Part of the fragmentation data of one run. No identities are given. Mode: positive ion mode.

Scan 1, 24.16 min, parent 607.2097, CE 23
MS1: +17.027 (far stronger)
# intense (> 50 %)
64.0527, 76.9417, 205.9194, 220.2770, 390.8752

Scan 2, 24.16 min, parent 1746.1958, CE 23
# intense (> 50 %)
183.6216, 194.0436, 212.2576, 506.2518, 798.7930, 1046.7714

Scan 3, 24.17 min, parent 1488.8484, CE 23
# intense (> 50 %)
176.0953, 235.8970, 305.1566, 347.6608, 638.4669, 717.9285, 1192.0222

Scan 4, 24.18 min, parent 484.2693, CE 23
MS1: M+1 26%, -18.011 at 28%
# moderate (10–50 %)
92.9994, 110.0109, 112.8394, 123.0359, 211.2085, 260.8327, 325.6989, 370.4281, 377.9052
# intense (> 50 %)
484.2752

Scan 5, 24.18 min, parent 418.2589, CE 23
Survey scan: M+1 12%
# intense (> 50 %)
95.0404, 164.9150, 282.9037, 350.8912

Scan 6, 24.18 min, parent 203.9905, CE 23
# moderate (10–50 %)
122.9107
# intense (> 50 %)
203.9902

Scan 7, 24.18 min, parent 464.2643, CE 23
# intense (> 50 %)
129.0042, 238.1258, 315.7253, 329.3693, 333.6931

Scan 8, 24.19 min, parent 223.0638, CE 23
# moderate (10–50 %)
66.6434, 70.4942, 76.1492, 79.6407, 89.1138, 196.3832
# intense (> 50 %)
223.0635

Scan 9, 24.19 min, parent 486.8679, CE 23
# intense (> 50 %)
56.0479, 68.4302, 72.2551, 73.5765, 118.1928, 139.8208, 144.3186, 155.3696, 189.7115, 243.6631

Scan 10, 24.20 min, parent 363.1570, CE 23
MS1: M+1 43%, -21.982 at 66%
# moderate (10–50 %)
177.6117, 355.2876
# intense (> 50 %)
363.1571

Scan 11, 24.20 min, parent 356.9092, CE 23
# intense (> 50 %)
58.0279, 125.8666, 129.0370, 136.8254, 168.9545, 287.0064

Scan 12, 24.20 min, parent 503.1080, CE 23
# moderate (10–50 %)
111.8449, 167.0553, 203.0710, 261.9951, 281.0522, 359.0269, 422.8718, 449.9108
# intense (> 50 %)
299.0626, 415.0367

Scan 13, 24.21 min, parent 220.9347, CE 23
# moderate (10–50 %)
53.9853, 112.1470, 114.1453, 143.9932, 219.1078
# intense (> 50 %)
90.9766

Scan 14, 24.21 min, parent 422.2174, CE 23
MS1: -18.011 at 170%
# intense (> 50 %)
74.9559, 126.0140, 129.0017, 392.8903

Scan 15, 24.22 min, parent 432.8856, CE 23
# intense (> 50 %)
87.9039, 117.8461, 155.9711, 170.0250, 200.8549, 236.1445, 303.3542

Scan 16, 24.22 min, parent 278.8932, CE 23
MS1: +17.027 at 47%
# intense (> 50 %)
115.1184, 160.7958, 276.2408

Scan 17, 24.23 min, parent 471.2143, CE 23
# moderate (10–50 %)
143.9887, 217.1813, 226.8647, 290.0337, 355.2440
# intense (> 50 %)
471.2136

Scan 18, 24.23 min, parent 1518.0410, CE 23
# intense (> 50 %)
160.2993, 204.9397, 313.0042, 370.4146, 494.9199, 575.7689, 980.1562, 1086.9606

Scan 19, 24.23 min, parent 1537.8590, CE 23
# intense (> 50 %)
154.2191, 173.3499, 393.3868, 485.8423, 567.6644

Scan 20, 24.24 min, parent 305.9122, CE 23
# intense (> 50 %)
50.8979, 64.9923, 112.0988, 135.9283, 232.0099

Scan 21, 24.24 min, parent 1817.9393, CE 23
# intense (> 50 %)
165.7815, 243.7316, 376.5339, 422.6231, 497.0223, 547.3807, 747.8058, 1097.8115, 1764.3119, 1798.1215

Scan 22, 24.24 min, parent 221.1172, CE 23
# faint (≤ 10 %)
59.9494, 90.9654, 98.9755, 176.0292, 176.8491
# moderate (10–50 %)
90.9766
# intense (> 50 %)
221.1173

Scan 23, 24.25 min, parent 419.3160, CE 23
# moderate (10–50 %)
90.1050, 100.0813
# intense (> 50 %)
87.9578, 202.0657, 270.8359, 401.7439, 416.2980

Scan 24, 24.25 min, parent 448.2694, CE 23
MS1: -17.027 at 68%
# intense (> 50 %)
70.0243, 151.1342, 184.9853, 425.4815, 427.9797, 431.0319

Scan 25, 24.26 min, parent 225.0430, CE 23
# moderate (10–50 %)
51.0323, 53.0770, 64.9105, 98.8628, 165.8932, 225.0428
# intense (> 50 %)
203.0850

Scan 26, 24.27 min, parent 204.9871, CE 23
# moderate (10–50 %)
49.9093, 49.9918, 86.1123, 193.9050
# intense (> 50 %)
204.9870

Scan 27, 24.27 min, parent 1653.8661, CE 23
# intense (> 50 %)
162.6207, 207.8054, 237.5401, 312.5264, 617.6371, 714.1298, 1371.4263

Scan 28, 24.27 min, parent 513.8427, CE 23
# intense (> 50 %)
222.2476, 240.1864, 302.9986, 314.3190, 406.2227

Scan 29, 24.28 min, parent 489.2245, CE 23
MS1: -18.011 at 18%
# faint (≤ 10 %)
70.8802, 78.9989, 221.8183, 361.2580, 391.2687, 412.3984, 418.9934
# intense (> 50 %)
489.2248

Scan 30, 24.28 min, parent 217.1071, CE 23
# moderate (10–50 %)
134.1128, 145.8418, 146.0140, 155.0699
# intense (> 50 %)
217.1065

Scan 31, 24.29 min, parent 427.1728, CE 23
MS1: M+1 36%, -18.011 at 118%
# moderate (10–50 %)
59.4666, 102.1902, 148.7913, 151.6834, 174.4204, 269.2359, 273.4063, 280.6848
# intense (> 50 %)
427.1729

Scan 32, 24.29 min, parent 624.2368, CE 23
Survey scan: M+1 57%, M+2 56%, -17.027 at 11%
# intense (> 50 %)
89.8804, 96.8634, 100.9798, 167.1171, 246.2023, 247.1131, 341.3300, 358.3484, 447.2331, 471.5095

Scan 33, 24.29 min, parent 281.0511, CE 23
# moderate (10–50 %)
57.9280, 108.8803
# intense (> 50 %)
281.0514

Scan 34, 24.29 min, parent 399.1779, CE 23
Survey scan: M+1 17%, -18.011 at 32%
# faint (≤ 10 %)
59.2146, 63.2660, 78.8726, 89.6839, 99.2426, 109.8907, 114.4388, 131.7616
# intense (> 50 %)
399.1777

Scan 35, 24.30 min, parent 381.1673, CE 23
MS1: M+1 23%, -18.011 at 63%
# faint (≤ 10 %)
91.9759, 202.0655, 205.1844, 299.1018
# intense (> 50 %)
381.1674

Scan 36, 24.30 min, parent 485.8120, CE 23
# intense (> 50 %)
66.9157, 73.0871, 166.8462, 322.8135, 358.3044, 378.2109, 390.4801, 399.9210, 400.9339, 438.0764

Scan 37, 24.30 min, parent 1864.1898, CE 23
# intense (> 50 %)
239.9364, 240.5590, 262.6593, 382.5474, 496.3068, 637.9875, 661.6011, 1228.0836

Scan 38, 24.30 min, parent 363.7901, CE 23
# intense (> 50 %)
57.7800, 58.2835, 66.1257, 69.4271, 91.8177, 92.6335, 100.5795, 214.2501, 278.6340, 291.2443

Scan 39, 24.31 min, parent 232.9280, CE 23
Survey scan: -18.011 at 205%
# intense (> 50 %)
63.0606, 106.0644, 146.9563, 191.1157

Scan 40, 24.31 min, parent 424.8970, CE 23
# intense (> 50 %)
52.6352, 54.2037, 56.4042, 66.8628, 70.5492, 73.3532, 80.2435, 85.5137, 89.8241, 103.1879

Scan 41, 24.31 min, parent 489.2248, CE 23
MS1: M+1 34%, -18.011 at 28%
# intense (> 50 %)
60.2578, 96.2726, 96.2956, 117.9735, 139.6165, 140.2742, 159.3221, 341.5801, 370.4637, 463.9539

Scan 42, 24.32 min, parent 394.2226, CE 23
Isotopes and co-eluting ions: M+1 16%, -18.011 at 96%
# intense (> 50 %)
61.9020, 169.0260, 269.3062

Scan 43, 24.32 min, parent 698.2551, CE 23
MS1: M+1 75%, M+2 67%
# intense (> 50 %)
221.0839, 239.0953, 295.1034, 340.9433, 369.1219

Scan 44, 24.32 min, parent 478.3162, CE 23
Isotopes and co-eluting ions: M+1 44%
# intense (> 50 %)
51.4793, 52.9586, 70.2626, 82.1382, 88.3286, 144.8520, 164.7113, 191.6259, 472.4951

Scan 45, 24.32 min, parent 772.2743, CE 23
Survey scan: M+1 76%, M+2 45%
# intense (> 50 %)
107.9670, 118.9792, 164.0738, 191.0219, 218.8395, 247.0755, 276.7484, 315.1160, 323.3278, 669.2172

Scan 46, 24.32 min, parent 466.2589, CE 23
# intense (> 50 %)
79.1052, 117.0453, 123.9187, 181.8838, 280.2023, 366.6812

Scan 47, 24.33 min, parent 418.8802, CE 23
# intense (> 50 %)
52.5049, 59.6219, 67.2157, 77.3174, 147.7316, 158.3459, 173.5801, 225.9328, 295.9026, 415.0338

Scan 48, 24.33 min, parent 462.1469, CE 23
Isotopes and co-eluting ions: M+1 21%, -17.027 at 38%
# intense (> 50 %)
50.2502, 50.3193, 55.4106, 92.0618, 228.4663, 264.1545, 284.6002

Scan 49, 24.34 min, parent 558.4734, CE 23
# intense (> 50 %)
62.5498, 67.5698, 74.5769, 143.7622, 201.6863, 216.6555, 281.6118, 336.9908, 358.5564, 397.0766

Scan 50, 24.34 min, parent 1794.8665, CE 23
# intense (> 50 %)
180.4855, 223.3448, 234.3638, 244.3636, 285.0500, 286.8382, 303.3204, 360.8308, 792.2192, 871.1333

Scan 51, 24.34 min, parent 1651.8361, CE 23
# intense (> 50 %)
255.4155, 303.9953, 325.1445, 638.5076, 998.4603

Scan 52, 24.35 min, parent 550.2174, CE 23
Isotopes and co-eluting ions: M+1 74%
# intense (> 50 %)
59.4201, 62.9941, 77.2278, 228.6665, 332.0371, 387.8990

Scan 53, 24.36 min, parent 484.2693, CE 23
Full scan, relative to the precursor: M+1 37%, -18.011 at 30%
# moderate (10–50 %)
67.4357, 68.6074, 74.6876, 83.1016, 84.7928, 271.4199, 339.5993, 369.7664, 429.6277
# intense (> 50 %)
484.2752

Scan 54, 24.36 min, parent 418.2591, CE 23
# intense (> 50 %)
52.0512, 74.0574, 124.9699, 161.1708, 266.7432

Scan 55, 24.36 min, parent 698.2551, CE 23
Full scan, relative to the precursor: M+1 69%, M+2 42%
# intense (> 50 %)
88.9782, 102.9510, 137.9913, 158.8617, 374.7360, 474.0503

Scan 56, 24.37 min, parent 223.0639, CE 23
# moderate (10–50 %)
56.2682, 58.3882, 78.8290, 80.8058, 87.7271, 93.2933, 111.0462, 126.2594, 190.4586
# intense (> 50 %)
223.0636

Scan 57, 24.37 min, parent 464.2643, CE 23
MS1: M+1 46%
# intense (> 50 %)
81.0798, 112.8944, 114.0880, 155.0753, 264.2261, 390.3334, 446.0430

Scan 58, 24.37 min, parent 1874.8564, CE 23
# intense (> 50 %)
189.7962, 189.8068, 212.3275, 231.1027, 373.4163, 475.5805, 602.7729, 654.7465, 1150.9199, 1412.9919

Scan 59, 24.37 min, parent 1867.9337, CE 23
# intense (> 50 %)
206.8792, 297.1942, 363.2580, 394.3824, 400.8878, 405.3067, 761.3462, 1171.1826, 1481.6608

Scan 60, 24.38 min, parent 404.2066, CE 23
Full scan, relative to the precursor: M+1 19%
# intense (> 50 %)
53.6049, 55.2039, 56.1579, 69.6640, 71.4477, 73.1203, 74.2299, 91.9842, 98.8020, 152.4038

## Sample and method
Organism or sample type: Homo sapiens
Acquired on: Thermo Orbitrap Exploris 240
Time: 72 hours post infection
Treatment: HCMV infection (TB40/E-GFP)
Material: cultured fibroblast cells
Strain: HFF-hTERT fibroblasts
Project: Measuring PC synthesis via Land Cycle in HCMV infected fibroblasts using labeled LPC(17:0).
